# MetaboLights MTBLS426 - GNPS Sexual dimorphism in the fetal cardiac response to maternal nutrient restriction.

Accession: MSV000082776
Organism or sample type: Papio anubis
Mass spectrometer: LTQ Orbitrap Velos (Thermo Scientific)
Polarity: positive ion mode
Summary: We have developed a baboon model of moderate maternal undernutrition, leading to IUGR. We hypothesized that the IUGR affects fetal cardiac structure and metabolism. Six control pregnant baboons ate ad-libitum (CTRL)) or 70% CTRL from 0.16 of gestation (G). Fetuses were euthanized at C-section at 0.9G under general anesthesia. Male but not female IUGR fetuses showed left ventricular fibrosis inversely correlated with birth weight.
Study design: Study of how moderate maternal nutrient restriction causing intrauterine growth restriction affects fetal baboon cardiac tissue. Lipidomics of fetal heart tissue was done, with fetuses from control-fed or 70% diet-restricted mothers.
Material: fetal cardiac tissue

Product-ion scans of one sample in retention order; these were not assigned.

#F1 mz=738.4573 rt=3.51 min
527.5702 (42) / 641.5392 (32) / 693.5854 (71) / 703.4496 (36) / 704.5569 (33) / 708.3622 (35) / 710.3772 (38) / 721.0821 (100) / 721.6843 (84) / 730.1807 (52)

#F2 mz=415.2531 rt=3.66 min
89.0512 (4) / 133.0287 (21) / 177.0504 (15) / 221.1616 (10) / 265.1723 (7) / 309.2169 (8) / 327.2399 (9) / 371.2452 (10) / 397.4668 (10) / 406.4886 (100)

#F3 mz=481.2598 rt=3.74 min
133.0285 (30) / 177.1137 (28) / 199.1506 (20) / 221.1962 (46) / 243.2643 (32) / 251.7345 (60) / 295.7963 (23) / 436.9713 (33) / 458.8658 (40) / 463.8629 (100)

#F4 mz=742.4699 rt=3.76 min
91.0633 (3) / 131.0700 (8) / 133.0857 (100) / 134.0891 (28) / 135.0898 (7) / 175.0961 (6) / 177.1118 (28) / 178.1151 (9) / 179.1165 (3) / 221.1384 (4)

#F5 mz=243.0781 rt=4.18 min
179.1042 (5) / 197.0558 (11) / 198.1288 (5) / 206.2137 (3) / 207.0992 (20) / 208.0879 (19) / 224.0980 (78) / 225.1021 (100) / 226.0768 (52)

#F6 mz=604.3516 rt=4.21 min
132.9445 (9) / 176.9825 (10) / 235.0397 (10) / 323.2020 (11) / 499.3813 (12) / 546.4158 (12) / 559.4788 (12) / 586.4363 (11) / 587.3633 (100) / 595.7389 (17)

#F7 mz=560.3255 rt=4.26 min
133.0038 (12) / 177.0496 (13) / 323.2133 (12) / 455.2455 (11) / 502.4946 (15) / 525.4470 (20) / 542.1022 (13) / 543.2812 (100) / 551.1929 (12) / 552.0955 (42)

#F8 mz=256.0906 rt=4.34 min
179.0787 (6) / 181.0771 (5) / 195.1417 (20) / 196.1271 (100) / 197.0906 (11) / 207.0235 (13) / 224.2437 (5) / 225.1121 (9) / 237.1786 (8) / 238.0829 (87)

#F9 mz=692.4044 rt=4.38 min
455.3461 (13) / 547.5940 (15) / 631.2259 (15) / 635.3456 (16) / 657.5953 (26) / 660.3420 (12) / 661.1321 (13) / 674.5161 (19) / 675.4769 (100) / 684.1380 (26)

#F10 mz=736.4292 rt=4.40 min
317.9399 (22) / 340.9414 (21) / 400.0640 (27) / 432.2891 (27) / 525.8146 (18) / 591.2497 (32) / 701.3046 (29) / 718.5030 (35) / 719.4844 (100) / 720.5914 (36)

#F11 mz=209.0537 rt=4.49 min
95.0869 (5) / 126.9785 (6) / 141.0164 (35) / 149.0499 (9) / 163.0326 (8) / 167.1572 (7) / 171.0039 (7) / 173.1106 (9) / 181.0069 (100) / 191.0469 (82)

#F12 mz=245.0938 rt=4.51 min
159.1208 (2) / 182.0549 (2) / 209.1910 (3) / 210.0418 (76) / 227.0339 (11) / 228.0417 (100)

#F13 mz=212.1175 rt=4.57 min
94.1246 (17) / 135.0279 (5) / 141.0344 (14) / 148.0894 (13) / 156.2051 (20) / 194.1519 (100) / 195.0497 (17) / 198.0302 (27)

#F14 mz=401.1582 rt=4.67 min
105.0678 (3) / 118.9914 (8) / 129.0681 (2) / 265.1034 (100) / 369.2287 (3) / 383.2395 (98) / 384.3760 (8) / 392.7435 (37)

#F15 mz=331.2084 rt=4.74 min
185.0315 (35) / 203.0083 (82) / 204.0202 (13) / 253.0261 (29) / 255.0521 (13) / 264.1207 (16) / 271.2233 (30) / 299.2815 (32) / 313.2162 (100) / 314.0938 (14)

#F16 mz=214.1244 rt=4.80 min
86.0792 (9) / 99.1076 (11) / 127.0886 (18) / 158.0725 (43) / 167.1162 (10) / 179.2247 (41) / 187.0587 (23) / 196.1134 (90) / 197.1376 (100) / 208.8684 (9)

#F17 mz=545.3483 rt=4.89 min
415.0974 (29) / 455.5439 (29) / 481.1074 (39) / 487.7064 (45) / 502.9004 (52) / 513.8008 (60) / 527.5977 (100) / 528.4648 (47) / 534.0739 (39) / 537.1602 (80)

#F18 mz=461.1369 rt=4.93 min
275.1483 (32) / 277.1074 (15) / 339.2556 (14) / 353.2249 (30) / 367.1457 (74) / 368.1979 (100) / 433.2687 (11) / 443.1153 (41) / 444.1967 (33) / 452.6664 (25)

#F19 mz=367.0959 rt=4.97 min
117.0598 (43) / 175.1169 (37) / 233.2178 (27) / 249.2235 (17) / 307.2904 (24) / 309.2464 (52) / 336.7228 (22) / 339.2567 (33) / 349.3276 (100) / 350.2150 (28)

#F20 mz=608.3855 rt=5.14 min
103.0388 (5) / 126.1437 (3) / 133.0857 (100) / 175.0983 (6) / 177.1118 (26) / 184.0729 (40) / 192.9276 (3) / 370.7788 (4) / 413.2343 (4) / 461.3865 (4)

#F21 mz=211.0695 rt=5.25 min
127.1447 (4) / 135.1241 (7) / 143.0329 (13) / 146.8876 (5) / 153.0995 (6) / 175.1723 (10) / 177.1099 (7) / 179.1622 (9) / 183.1633 (4) / 193.0890 (100)

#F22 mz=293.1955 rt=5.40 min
100.9848 (100) / 158.9991 (7) / 217.2023 (16) / 233.2146 (5) / 235.2535 (5) / 247.2096 (9) / 257.2622 (5) / 261.2751 (11) / 275.2469 (33) / 276.1220 (4)

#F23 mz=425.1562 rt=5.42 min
303.2708 (48) / 311.9108 (84) / 349.0454 (49) / 393.2213 (100) / 404.2897 (64) / 407.2738 (99) / 408.3410 (53) / 413.9339 (71) / 417.3175 (60) / 419.0108 (60)

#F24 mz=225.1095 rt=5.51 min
111.1226 (8) / 134.9256 (16) / 147.1957 (8) / 150.0486 (100) / 165.0395 (10) / 189.1872 (9) / 193.1146 (45) / 207.0887 (96) / 208.0451 (32) / 209.0704 (10)

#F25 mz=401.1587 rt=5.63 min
118.9424 (7) / 265.0771 (100) / 383.1826 (75) / 392.7403 (12)

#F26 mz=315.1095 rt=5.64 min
145.0049 (27) / 214.2594 (4) / 219.0568 (5) / 227.0885 (43) / 241.0978 (12) / 255.1122 (83) / 255.1575 (8) / 283.1072 (100) / 283.1424 (4) / 284.0555 (10)

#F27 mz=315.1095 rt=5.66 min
145.0432 (7) / 215.0974 (6) / 227.1299 (11) / 241.2626 (10) / 255.2661 (7) / 269.3044 (11) / 273.1010 (7) / 279.2032 (20) / 283.1187 (100) / 297.1535 (57)

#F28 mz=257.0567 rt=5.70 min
159.0434 (100) / 173.1105 (6) / 175.1083 (6) / 197.1362 (15) / 198.9829 (7) / 211.1812 (11) / 215.1123 (13) / 225.1084 (6) / 229.0226 (7) / 239.1229 (35)

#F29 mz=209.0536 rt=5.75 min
126.0300 (2) / 126.9399 (26) / 140.9410 (6) / 149.1274 (5) / 163.1212 (3) / 165.0125 (6) / 166.9894 (8) / 179.9879 (8) / 181.0215 (100) / 191.0493 (28)

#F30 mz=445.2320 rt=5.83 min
341.1208 (3) / 385.2926 (4) / 387.4432 (3) / 399.4221 (3) / 427.4644 (13) / 428.3990 (11) / 429.1996 (36) / 436.8030 (100) / 437.4442 (22) / 439.2885 (5)

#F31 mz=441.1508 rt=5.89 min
184.0710 (48) / 269.3203 (8) / 287.2116 (13) / 305.1234 (100) / 341.2570 (19) / 381.1631 (14) / 406.4000 (12) / 423.3465 (97) / 424.4447 (13) / 432.6728 (23)

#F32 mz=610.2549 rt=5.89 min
102.0672 (4) / 103.0386 (11) / 125.0150 (13) / 133.0857 (22) / 177.1119 (7) / 179.0620 (15) / 184.0730 (6) / 207.0568 (79) / 224.0834 (100) / 355.0696 (7)

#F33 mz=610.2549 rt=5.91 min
178.9510 (5) / 206.9734 (21) / 223.9960 (100) / 355.0602 (5) / 459.1200 (3) / 510.0211 (13) / 570.6233 (3) / 576.1098 (17) / 592.4492 (7) / 593.4674 (5)

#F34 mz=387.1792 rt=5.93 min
97.0535 (4) / 104.9916 (100) / 118.9724 (8) / 126.9620 (16) / 233.0531 (6) / 245.0829 (3) / 263.0545 (17) / 265.2006 (10) / 281.1196 (45) / 369.2806 (6)

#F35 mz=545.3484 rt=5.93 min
102.0672 (19) / 103.0387 (73) / 124.0806 (7) / 131.0702 (11) / 133.0858 (100) / 146.0939 (6) / 155.0988 (5) / 177.1119 (36) / 221.1392 (6) / 321.9761 (6)

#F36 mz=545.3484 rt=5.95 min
444.2401 (26) / 458.8926 (33) / 478.0116 (25) / 488.0161 (62) / 492.8600 (22) / 507.4950 (34) / 528.2170 (39) / 534.1448 (20) / 536.7632 (100) / 537.5564 (30)

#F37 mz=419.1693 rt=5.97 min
195.1680 (17) / 214.7978 (17) / 266.3029 (17) / 327.0357 (21) / 340.8376 (23) / 387.4520 (29) / 401.2432 (73) / 402.1807 (54) / 410.8059 (100) / 413.6796 (23)

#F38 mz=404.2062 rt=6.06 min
246.2466 (6) / 281.2223 (8) / 283.2449 (6) / 284.3409 (7) / 294.3529 (6) / 322.2691 (8) / 341.2956 (6) / 351.3086 (13) / 387.2550 (100) / 396.0278 (16)

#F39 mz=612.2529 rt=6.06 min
103.0386 (19) / 127.0121 (12) / 133.0858 (30) / 177.1122 (11) / 181.0591 (20) / 207.0569 (10) / 209.0538 (86) / 224.0836 (16) / 225.0874 (9) / 226.0804 (100)

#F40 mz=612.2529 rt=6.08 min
180.9847 (4) / 208.9902 (21) / 223.9818 (16) / 225.0464 (10) / 226.0040 (100) / 577.5382 (4) / 594.1350 (3) / 595.2181 (4) / 602.8741 (3) / 603.8270 (5)

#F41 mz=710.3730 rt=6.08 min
103.0386 (4) / 125.0151 (13) / 133.0858 (12) / 177.1118 (5) / 179.0621 (15) / 184.0733 (3) / 207.0570 (62) / 224.0836 (100)

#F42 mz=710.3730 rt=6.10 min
179.0172 (4) / 206.9797 (25) / 223.9619 (100) / 605.6328 (5) / 635.1441 (6) / 675.5202 (6) / 689.5922 (5) / 692.5522 (7) / 693.4969 (19) / 701.5684 (10)

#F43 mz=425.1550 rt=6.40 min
175.1758 (28) / 233.1700 (40) / 253.0821 (24) / 290.8473 (38) / 365.2150 (34) / 379.2379 (24) / 390.4203 (36) / 407.3495 (100) / 408.3650 (56) / 417.2292 (35)

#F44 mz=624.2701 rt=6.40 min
102.0673 (25) / 103.0387 (33) / 124.0804 (14) / 133.0857 (100) / 146.0936 (12) / 155.0986 (10) / 175.0955 (6) / 177.1119 (42) / 184.0730 (20) / 221.1392 (11)

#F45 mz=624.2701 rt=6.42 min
238.0575 (100) / 510.1179 (15) / 517.0111 (15) / 525.1156 (25) / 546.7892 (24) / 547.7322 (17) / 561.8478 (42) / 580.9583 (18) / 606.7036 (19) / 612.7576 (18)

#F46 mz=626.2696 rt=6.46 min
102.0678 (7) / 103.0387 (36) / 124.0804 (13) / 131.0701 (6) / 133.0856 (100) / 134.0880 (7) / 177.1122 (27) / 184.0736 (24) / 240.0781 (17) / 458.2295 (6)

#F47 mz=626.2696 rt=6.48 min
239.1165 (18) / 240.0789 (100) / 503.1671 (24) / 532.3677 (18) / 568.6805 (20) / 608.3072 (26) / 609.2451 (56) / 614.6486 (18) / 616.8223 (44) / 617.7719 (58)

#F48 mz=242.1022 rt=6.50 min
155.0406 (3) / 209.1368 (3) / 210.0668 (19) / 211.0924 (20) / 222.1430 (10) / 223.2090 (100) / 224.0715 (58) / 225.1352 (7)

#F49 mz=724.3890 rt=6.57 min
238.0987 (100) / 364.2997 (34) / 575.5071 (11) / 576.7351 (13) / 652.1192 (13) / 657.2825 (19) / 686.5858 (15) / 689.5324 (24) / 706.6119 (36) / 707.5729 (20)

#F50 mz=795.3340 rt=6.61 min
409.1790 (100) / 657.4477 (22) / 679.7915 (13) / 701.3499 (11) / 709.3430 (13) / 723.2411 (12) / 759.5432 (16) / 760.6060 (15) / 777.3612 (27) / 778.5120 (17)

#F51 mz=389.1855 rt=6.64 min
105.0389 (100) / 106.0270 (64) / 107.1236 (14) / 126.9604 (10) / 129.1067 (7) / 265.1651 (17) / 282.1471 (31) / 283.1631 (50) / 371.3760 (14) / 372.2929 (18)

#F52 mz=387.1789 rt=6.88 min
96.9969 (4) / 105.0238 (100) / 118.9775 (6) / 126.9298 (14) / 144.9646 (4) / 233.0399 (6) / 245.0507 (3) / 263.0788 (15) / 265.0946 (9) / 281.0825 (44)

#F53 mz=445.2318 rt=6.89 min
118.9249 (6) / 300.1299 (7) / 341.0747 (5) / 347.2654 (5) / 410.4521 (6) / 424.0332 (6) / 427.3210 (20) / 429.0499 (54) / 436.8598 (100) / 437.6501 (6)

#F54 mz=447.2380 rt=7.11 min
141.1375 (44) / 289.0888 (100) / 307.3099 (33) / 333.7537 (88) / 388.3058 (51) / 414.7126 (73) / 429.3901 (58) / 430.3011 (55) / 431.1306 (65) / 438.7080 (59)

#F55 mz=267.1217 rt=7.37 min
69.0964 (3) / 80.9659 (5) / 90.9994 (4) / 105.0349 (39) / 110.9448 (7) / 120.9905 (100) / 129.0053 (28) / 147.0162 (40) / 249.1042 (18)

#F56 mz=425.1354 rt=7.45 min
211.0810 (30) / 256.1592 (43) / 289.2224 (33) / 311.8116 (57) / 379.1796 (42) / 384.1929 (47) / 402.1904 (53) / 406.4050 (30) / 407.2331 (62) / 408.2775 (100)

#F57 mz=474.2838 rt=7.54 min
370.9488 (9) / 387.2496 (21) / 417.1964 (12) / 429.3185 (35) / 439.1551 (13) / 456.5068 (36) / 457.3261 (32) / 465.5088 (100) / 466.4259 (23) / 468.1192 (15)

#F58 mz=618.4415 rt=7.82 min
102.0671 (9) / 103.0385 (8) / 117.0907 (8) / 131.0700 (7) / 133.0857 (100) / 155.0991 (5) / 175.0961 (5) / 177.1118 (39) / 187.1688 (6) / 221.1379 (10)

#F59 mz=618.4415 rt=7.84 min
503.1570 (25) / 517.5682 (10) / 532.1685 (20) / 541.2010 (10) / 546.8694 (100) / 547.5642 (5) / 576.1873 (6) / 600.8032 (9) / 601.5261 (93) / 607.0180 (7)

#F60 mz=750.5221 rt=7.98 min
102.0670 (11) / 103.0386 (20) / 117.0909 (10) / 124.0805 (6) / 131.0699 (11) / 133.0858 (100) / 134.0892 (6) / 177.1121 (25) / 184.0731 (16) / 197.1896 (8)

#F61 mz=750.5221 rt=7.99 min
390.3693 (5) / 548.5062 (6) / 620.4859 (13) / 635.2327 (16) / 657.2565 (5) / 664.3311 (21) / 679.1487 (100) / 732.8773 (17) / 733.5984 (51) / 741.7931 (6)

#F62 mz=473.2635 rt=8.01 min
102.0910 (100) / 103.0944 (28) / 123.1167 (31) / 128.1082 (7) / 133.0859 (32) / 167.0397 (7) / 177.1121 (10) / 185.1742 (8) / 354.3898 (6) / 425.3073 (8)

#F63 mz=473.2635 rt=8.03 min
423.9963 (14) / 429.6990 (59) / 430.4602 (6) / 431.4085 (5) / 455.2909 (5) / 461.4297 (21) / 464.2053 (9) / 464.8914 (7) / 467.0124 (100) / 467.7884 (5)

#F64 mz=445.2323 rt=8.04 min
133.0852 (100) / 149.0445 (30) / 269.0048 (31) / 275.1121 (68) / 276.1133 (44) / 341.0147 (44) / 343.1269 (34) / 359.0247 (63) / 360.1003 (31) / 397.2045 (29)

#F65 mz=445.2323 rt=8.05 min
385.2761 (6) / 396.2053 (3) / 402.7080 (5) / 410.3227 (4) / 427.2817 (11) / 428.3519 (21) / 429.1647 (57) / 436.8161 (100) / 437.4348 (34) / 439.8041 (5)

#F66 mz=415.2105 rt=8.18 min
105.0104 (13) / 119.0028 (100) / 126.9275 (5) / 132.9639 (7) / 277.0807 (5) / 279.1150 (4) / 293.0708 (5) / 295.0951 (21) / 397.2757 (8) / 406.4811 (5)

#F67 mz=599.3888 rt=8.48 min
216.0757 (91) / 298.1908 (77) / 302.2024 (40) / 385.2805 (61) / 416.2976 (49) / 467.4277 (85) / 532.3327 (13) / 537.1313 (100) / 538.1926 (17) / 590.9179 (35)

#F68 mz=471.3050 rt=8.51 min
184.1435 (5) / 302.2328 (7) / 331.2616 (16) / 371.2870 (100) / 372.2873 (8) / 409.4349 (8) / 415.1260 (10) / 424.3779 (14) / 454.1754 (5) / 462.7181 (8)

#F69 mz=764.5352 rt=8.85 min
177.0343 (3) / 221.1068 (4) / 309.1305 (3) / 441.3305 (3) / 547.1727 (6) / 591.1550 (5) / 613.0624 (3) / 635.3907 (50) / 657.1407 (29) / 747.5159 (100)

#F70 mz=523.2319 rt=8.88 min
90.0627 (5) / 102.0672 (8) / 103.0386 (37) / 104.0421 (6) / 133.0858 (100) / 134.0892 (8) / 155.0994 (8) / 177.1122 (42) / 221.1392 (6) / 481.0850 (13)

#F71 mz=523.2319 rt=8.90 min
371.3072 (10) / 393.4157 (10) / 415.1352 (16) / 430.0620 (9) / 431.2137 (8) / 444.3855 (13) / 475.1399 (8) / 505.2263 (19) / 514.3353 (100) / 515.0147 (65)

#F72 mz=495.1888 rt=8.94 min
313.1258 (2) / 369.2324 (16) / 428.2899 (4) / 433.9662 (47) / 439.2003 (100) / 486.2998 (2)

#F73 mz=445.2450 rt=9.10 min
359.1123 (7) / 385.2018 (6) / 387.2833 (4) / 404.2923 (4) / 427.3019 (16) / 428.3356 (8) / 429.1958 (54) / 433.0262 (4) / 436.3130 (6) / 436.9306 (100)

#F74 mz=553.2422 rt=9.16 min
352.8181 (13) / 481.1828 (37) / 495.3246 (100) / 502.6551 (12) / 506.4318 (15) / 509.4830 (49) / 513.9704 (75) / 535.1831 (16) / 541.6348 (17) / 544.6549 (12)

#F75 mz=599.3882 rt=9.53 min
184.0613 (50) / 216.1142 (49) / 298.1523 (82) / 302.1722 (22) / 385.2736 (27) / 467.3809 (26) / 499.3333 (62) / 532.3848 (18) / 537.1245 (100) / 590.7497 (19)

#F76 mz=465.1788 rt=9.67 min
331.1288 (6) / 377.1621 (3) / 387.2311 (59) / 393.1088 (10) / 409.1678 (25) / 433.1938 (100) / 456.5255 (2)

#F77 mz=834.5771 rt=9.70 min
103.0386 (100) / 117.0907 (3) / 131.0701 (10) / 133.0857 (64) / 147.0651 (11) / 163.0959 (5) / 175.0960 (7) / 177.1119 (17) / 183.1732 (4) / 754.4826 (20)

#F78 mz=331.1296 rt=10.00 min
83.0199 (15) / 139.0607 (25) / 175.0419 (90) / 215.0819 (7) / 227.0681 (10) / 231.0494 (37) / 253.0226 (24) / 255.1772 (7) / 275.0303 (100) / 313.2180 (20)

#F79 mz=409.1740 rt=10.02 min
198.2253 (10) / 209.1208 (17) / 209.9962 (12) / 226.2323 (8) / 349.4001 (9) / 351.3012 (12) / 363.3799 (11) / 374.4032 (9) / 391.3049 (100) / 400.2223 (35)

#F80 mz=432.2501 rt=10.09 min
320.9924 (3) / 322.7314 (2) / 340.8803 (2) / 369.1932 (9) / 387.2506 (77) / 415.3009 (100)

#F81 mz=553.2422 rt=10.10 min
102.0673 (23) / 103.0389 (16) / 117.0906 (11) / 124.0804 (10) / 131.0701 (8) / 133.0858 (100) / 134.0892 (11) / 177.1118 (36) / 439.1281 (8) / 495.1903 (21)

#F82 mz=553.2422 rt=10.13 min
391.4165 (3) / 453.3509 (3) / 481.2667 (8) / 487.2469 (4) / 495.3328 (14) / 502.0709 (5) / 506.5619 (24) / 535.3511 (3) / 544.2299 (100) / 544.9644 (19)

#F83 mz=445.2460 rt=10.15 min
273.7058 (4) / 359.2766 (4) / 381.3027 (3) / 401.3275 (3) / 417.3903 (3) / 427.4580 (9) / 428.3458 (12) / 429.1893 (38) / 436.9818 (100) / 437.7993 (3)

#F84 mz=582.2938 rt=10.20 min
102.0671 (18) / 103.0387 (39) / 124.0804 (14) / 131.0695 (8) / 133.0858 (100) / 177.1122 (31) / 184.0727 (17) / 212.2369 (22) / 360.1763 (9) / 502.1791 (8)

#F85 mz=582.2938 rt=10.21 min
480.9258 (56) / 488.7231 (47) / 489.4490 (69) / 490.4417 (31) / 509.7341 (43) / 514.8075 (52) / 531.7194 (62) / 535.9905 (100) / 564.4139 (34) / 573.3596 (45)

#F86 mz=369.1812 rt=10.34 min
249.0927 (4) / 295.2607 (6) / 313.2083 (100) / 323.2421 (11) / 341.2334 (11) / 351.1946 (3)

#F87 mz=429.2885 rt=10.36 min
117.0304 (66) / 243.3054 (25) / 319.0792 (31) / 336.2159 (100) / 336.9889 (41) / 341.0594 (62) / 369.3626 (40) / 371.3640 (27) / 411.3922 (73) / 420.7040 (27)

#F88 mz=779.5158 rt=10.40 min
102.0673 (16) / 103.0386 (8) / 117.0908 (9) / 124.0804 (10) / 131.0702 (9) / 133.0858 (100) / 155.0987 (7) / 175.0962 (6) / 177.1119 (39) / 221.1382 (9)

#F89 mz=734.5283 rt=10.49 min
177.1571 (5) / 215.2235 (4) / 221.1529 (4) / 259.1121 (5) / 265.0613 (4) / 309.2382 (5) / 591.4893 (63) / 642.0938 (29) / 716.7703 (7) / 717.6641 (100)

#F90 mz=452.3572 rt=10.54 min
197.1571 (5) / 235.0446 (4) / 239.1488 (3) / 253.0732 (85) / 390.0973 (26) / 390.7712 (5) / 400.0342 (11) / 417.3292 (3) / 429.1745 (2) / 435.2792 (100)

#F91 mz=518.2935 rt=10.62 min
452.3271 (4) / 455.3166 (48) / 463.3697 (4) / 464.5423 (3) / 468.0837 (5) / 483.4196 (3) / 501.1596 (100) / 501.8024 (3) / 506.2338 (3) / 509.8749 (13)

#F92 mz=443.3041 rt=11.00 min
92.0680 (25) / 100.9538 (32) / 117.1140 (38) / 228.1181 (28) / 357.2332 (55) / 400.6910 (30) / 420.1508 (100)

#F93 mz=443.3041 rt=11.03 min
116.9931 (100) / 300.2744 (4) / 343.2506 (5) / 376.7125 (9) / 383.2544 (4) / 385.3689 (80) / 402.1989 (5) / 425.4794 (5) / 426.2968 (6) / 433.8811 (4)

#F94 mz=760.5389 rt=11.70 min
103.0387 (100) / 131.0701 (13) / 133.0858 (76) / 147.0650 (15) / 161.0443 (8) / 163.0964 (5) / 175.0961 (8) / 177.1120 (20) / 184.0730 (54) / 207.1225 (5)

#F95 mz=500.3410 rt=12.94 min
400.0869 (13) / 400.8983 (3) / 418.8637 (3) / 428.5093 (12) / 434.1931 (100) / 454.4285 (9)

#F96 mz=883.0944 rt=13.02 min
102.0673 (12) / 117.0907 (7) / 124.0804 (9) / 131.0701 (9) / 133.0858 (100) / 134.0891 (12) / 155.0989 (7) / 177.1119 (34) / 178.1149 (6) / 221.1384 (8)

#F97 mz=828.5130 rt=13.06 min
220.9323 (4) / 394.8507 (3) / 643.7360 (3) / 713.0325 (4) / 757.1245 (11) / 757.7817 (3) / 767.0462 (12) / 767.9987 (3) / 810.3746 (4) / 811.6356 (100)

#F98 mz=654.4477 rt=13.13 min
102.0672 (14) / 103.0386 (78) / 124.0804 (12) / 131.0701 (14) / 133.0858 (100) / 134.0891 (11) / 147.0650 (12) / 155.0988 (9) / 177.1119 (40) / 221.1380 (13)

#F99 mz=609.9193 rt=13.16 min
102.0672 (27) / 103.0387 (60) / 117.0907 (6) / 124.0803 (15) / 131.0701 (11) / 133.0858 (100) / 134.0890 (9) / 146.0939 (7) / 155.0989 (6) / 177.1119 (33)

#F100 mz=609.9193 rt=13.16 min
510.0777 (35) / 541.8514 (11) / 547.5885 (100)

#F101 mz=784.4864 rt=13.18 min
184.0321 (15) / 221.0017 (6) / 280.7996 (6) / 712.9899 (42) / 713.6503 (10) / 717.6816 (13) / 723.0687 (26) / 723.7131 (13) / 766.8606 (16) / 767.6005 (100)

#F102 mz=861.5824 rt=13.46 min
102.0672 (11) / 117.0910 (7) / 124.0805 (9) / 131.0702 (7) / 133.0858 (100) / 134.0891 (20) / 155.0989 (5) / 177.1119 (31) / 178.1154 (9) / 221.1387 (6)

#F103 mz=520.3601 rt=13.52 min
102.0672 (24) / 124.0805 (16) / 131.0701 (6) / 133.0858 (100) / 146.0936 (7) / 155.0989 (11) / 175.0963 (5) / 177.1119 (45) / 199.1248 (10) / 221.1380 (13)

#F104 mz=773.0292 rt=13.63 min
102.0672 (14) / 117.0908 (6) / 124.0804 (10) / 131.0701 (7) / 133.0857 (100) / 134.0890 (16) / 155.0989 (7) / 177.1118 (34) / 178.1150 (6) / 221.1380 (8)

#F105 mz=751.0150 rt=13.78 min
102.0673 (16) / 113.0598 (4) / 117.0907 (7) / 124.0805 (9) / 131.0702 (6) / 133.0858 (100) / 134.0892 (16) / 175.0965 (4) / 177.1120 (24) / 178.1148 (5)

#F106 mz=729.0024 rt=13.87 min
102.0672 (15) / 124.0805 (9) / 131.0701 (7) / 133.0858 (100) / 134.0891 (16) / 146.0936 (5) / 177.1119 (36) / 178.1150 (8) / 199.1251 (5) / 221.1383 (9)

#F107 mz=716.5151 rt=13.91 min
102.0673 (15) / 103.0387 (45) / 124.0805 (10) / 131.0702 (10) / 133.0858 (100) / 147.0651 (10) / 175.0963 (9) / 177.1120 (40) / 199.1250 (7) / 221.1382 (12)

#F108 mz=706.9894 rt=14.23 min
102.0672 (15) / 124.0805 (11) / 131.0701 (9) / 133.0858 (100) / 134.0891 (13) / 155.0989 (7) / 177.1119 (36) / 178.1152 (6) / 199.1248 (6) / 221.1381 (9)

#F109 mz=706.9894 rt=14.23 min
591.6907 (3) / 604.9031 (5) / 605.6488 (4) / 613.7267 (100) / 614.5199 (14) / 640.1066 (11)

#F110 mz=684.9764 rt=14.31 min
102.0673 (14) / 124.0804 (10) / 131.0700 (7) / 133.0858 (100) / 134.0891 (17) / 155.0990 (6) / 175.0963 (5) / 177.1119 (38) / 178.1150 (8) / 221.1383 (9)

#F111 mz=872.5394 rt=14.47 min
397.3828 (4) / 529.5763 (3) / 659.4443 (4) / 767.0615 (11) / 767.6914 (5) / 811.5511 (5) / 812.6584 (3) / 832.5487 (3) / 854.8636 (10) / 855.6564 (100)

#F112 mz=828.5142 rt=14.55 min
103.0393 (6) / 133.0857 (100) / 177.1120 (29) / 184.0729 (47) / 278.0714 (6) / 346.8190 (6) / 376.4077 (7) / 383.2729 (6) / 399.3690 (6) / 789.4937 (6)

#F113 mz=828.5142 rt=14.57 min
265.1897 (5) / 597.4416 (3) / 615.4028 (8) / 657.0778 (4) / 722.3766 (6) / 723.3494 (11) / 757.7062 (5) / 767.5574 (4) / 810.7731 (19) / 811.6805 (100)

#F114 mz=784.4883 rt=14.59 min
184.0932 (16) / 571.5035 (6) / 678.1024 (4) / 679.3160 (11) / 692.4380 (4) / 712.9931 (8) / 718.3434 (4) / 723.4724 (12) / 766.8417 (11) / 767.6052 (100)

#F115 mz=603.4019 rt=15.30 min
102.0672 (20) / 103.0385 (18) / 113.0596 (7) / 117.0906 (7) / 124.0805 (12) / 131.0698 (14) / 133.0857 (100) / 155.0983 (7) / 177.1118 (36) / 603.4061 (28)

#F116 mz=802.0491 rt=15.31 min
102.0672 (18) / 113.0595 (4) / 117.0908 (7) / 124.0804 (11) / 131.0701 (8) / 133.0858 (100) / 134.0891 (12) / 146.0934 (4) / 177.1119 (24) / 178.1150 (5)

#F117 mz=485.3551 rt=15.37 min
102.0672 (20) / 124.0805 (17) / 131.0701 (5) / 133.0858 (100) / 146.0936 (7) / 155.0989 (14) / 177.1119 (47) / 199.1250 (13) / 221.1381 (15) / 265.1642 (4)

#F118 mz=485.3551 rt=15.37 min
378.0207 (11) / 384.3326 (12) / 392.8536 (100) / 476.8722 (4)
